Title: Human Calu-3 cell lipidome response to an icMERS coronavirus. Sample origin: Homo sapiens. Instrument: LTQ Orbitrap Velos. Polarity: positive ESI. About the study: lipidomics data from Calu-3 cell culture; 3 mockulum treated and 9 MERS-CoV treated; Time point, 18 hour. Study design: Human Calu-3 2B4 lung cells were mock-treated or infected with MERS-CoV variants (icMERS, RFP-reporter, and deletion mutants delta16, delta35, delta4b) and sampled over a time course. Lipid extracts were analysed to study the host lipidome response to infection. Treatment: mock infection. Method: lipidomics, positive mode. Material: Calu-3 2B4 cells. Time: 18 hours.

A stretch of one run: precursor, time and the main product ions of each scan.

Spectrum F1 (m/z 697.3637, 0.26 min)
# Mass	I
190.9871	6
209.0394	6
215.2100	4
223.2646	6
267.2902	4
277.3329	17
305.3134	33
323.3952	50
340.1328	38
410.7049	4
415.0976	7
449.2274	4
474.1343	4
483.2046	4
495.0905	19
556.6958	8
596.4747	23
599.3934	4
608.0872	19
608.8521	11
611.8627	24
616.5394	17
620.0157	15
624.8555	13
629.5929	6
633.8235	17
634.5497	15
637.0289	64
638.1754	7
651.4730	14
652.4953	18
653.9158	35
670.9952	11
675.5161	18
679.4122	71
680.3441	100

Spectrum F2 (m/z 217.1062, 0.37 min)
# Mass	I
71.9046	3
107.1014	4
114.0708	3
118.9369	2
121.0677	4
128.9703	9
130.0372	2
133.0088	4
154.9796	100
157.0386	11
157.9381	10
172.2156	6
173.0103	69
173.8591	8
175.0884	12
175.9995	26
181.0743	3
183.0606	2
193.9919	9
198.1018	7
199.0327	78

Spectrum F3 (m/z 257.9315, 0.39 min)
# Mass	I
103.1331	9
104.0285	8
113.0345	11
122.0926	13
122.9203	6
128.1046	19
136.0356	14
139.0276	8
139.9708	24
167.9738	16
168.9788	12
183.1147	12
193.1674	10
197.0972	16
198.1855	6
199.0814	19
204.1490	15
211.0485	14
213.0947	9
213.9268	17
214.9760	8
216.9691	42
222.1880	29
222.9476	18
229.2647	15
239.2132	31
240.1673	51
241.1307	100
241.8874	14

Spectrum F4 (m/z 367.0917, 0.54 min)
# Mass	I
81.0654	2
109.1054	4
129.0294	2
164.9495	6
169.1969	4
175.0274	5
179.0147	2
191.1319	5
193.1786	3
195.2251	6
207.1090	3
225.0546	5
247.1586	4
249.1150	3
264.9685	2
266.1732	3
277.0106	3
278.9377	3
281.9705	4
283.1754	8
286.0138	3
295.9836	2
297.1812	3
307.3214	4
308.9497	100
309.9169	6
322.3999	10
323.1798	3
324.9450	3
331.1194	8
336.9836	3
340.1983	33
344.3016	3
346.9872	3
348.2560	5
349.2548	29

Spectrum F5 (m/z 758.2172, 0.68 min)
# Mass	I
221.9240	7
225.2631	6
267.0721	7
281.0885	100
299.1390	48
299.9628	7
306.2762	4
341.1772	36
355.2047	32
359.2054	7
400.8537	4
415.1426	15
429.1539	59
495.9363	14
500.9542	6
503.2446	91
512.5076	11
519.2734	11
528.9123	5
618.9406	6
637.1953	6
641.8116	7
660.8630	10
671.0507	16
673.1998	13
674.0734	9
698.1307	8
707.3279	5
713.9218	8
714.7133	5
715.5938	15
721.7178	19
732.0356	4
732.7219	8
740.0519	9
741.2462	22

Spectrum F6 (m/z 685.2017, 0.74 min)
# Mass	I
222.0072	3
268.0341	3
295.0933	6
339.9378	5
341.1806	9
342.1076	7
355.1729	10
356.1107	13
361.7938	5
429.0817	35
430.1199	100
489.7821	8
501.2483	6
558.8215	4
579.1428	3
587.0129	8
595.5383	4
596.3800	6
600.0372	4
600.9626	13
611.6114	9
614.2020	10
622.8999	11
623.5233	6
627.6943	4
640.7130	4
641.9606	4
642.6690	3
649.4511	5
654.4958	13
655.9990	5
659.8760	9
663.9086	15
666.9149	19
667.9901	18
670.8643	24

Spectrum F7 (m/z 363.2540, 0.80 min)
# Mass	I
123.9583	2
128.8294	3
147.1376	8
149.0407	6
176.1604	4
181.2112	4
194.9914	8
210.9532	3
237.2165	5
247.0287	24
250.9909	3
261.2756	10
265.0202	8
267.2100	4
279.1368	7
281.0483	12
294.9225	6
300.9069	6
302.9503	5
303.9032	9
305.0679	10
312.9212	2
319.0114	7
320.8092	6
321.9401	3
327.0869	16
333.1237	4
339.3416	11
344.9725	100
345.8518	5
352.9486	3
363.2511	11

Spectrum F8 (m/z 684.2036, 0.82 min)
# Mass	I
341.2049	6
355.0629	13
429.0394	100
508.0745	3
551.2332	2
586.8851	4
589.8074	4
598.8888	4
599.7714	2
603.4077	2
607.8599	2
621.7167	3
622.6128	3
624.8625	3
639.8471	3
640.7999	3
644.0126	4
649.0515	3
666.1089	11
667.0090	6
668.1619	3
675.0297	3

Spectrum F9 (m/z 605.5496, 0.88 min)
# Mass	I
152.8517	7
200.7839	10
211.2093	19
216.0398	7
247.2363	14
265.2772	100
266.2470	21
276.1737	8
311.9866	14
433.1866	20
463.4041	14
464.2918	19
486.4059	7
488.3803	8
494.9548	9
499.1351	9
509.3533	7
511.9381	24
513.6047	12
514.9880	8
516.8035	9
520.0449	9
520.9470	8
529.8807	7
531.3868	13
532.0536	26
544.9522	11
545.6365	14
547.7194	13
561.1469	41
562.2608	28
575.5411	15
576.9348	12
583.8455	19
587.0513	30
588.2914	41

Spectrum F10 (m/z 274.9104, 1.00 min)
# Mass	I
123.1612	4
128.9112	5
134.9908	6
144.9770	9
149.1584	12
159.0748	5
160.8560	8
165.1403	8
179.0855	7
181.0805	13
185.1487	7
189.1408	23
196.8781	12
205.0747	11
215.0018	13
216.1673	7
217.1898	7
219.1537	7
231.0305	21
244.8331	6
257.1893	100
258.1795	31

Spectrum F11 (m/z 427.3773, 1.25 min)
# Mass	I
110.9611	9
129.0245	18
141.1189	5
185.0914	14
191.1222	3
203.0874	5
212.9597	6
269.0994	100
285.0727	3
287.2014	27
295.0875	2
297.3150	4
315.2647	17
327.1829	2
328.8675	4
330.1166	2
342.8581	7
344.9037	6
346.1630	4
350.8522	2
366.9444	4
379.0974	2
382.9878	6
383.9744	3
384.9646	2
405.4824	3
409.1102	21

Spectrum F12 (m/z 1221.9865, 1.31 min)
# Mass	I
599.8682	31
1038.6039	57
1071.6434	100
1140.6000	68
1189.3906	47
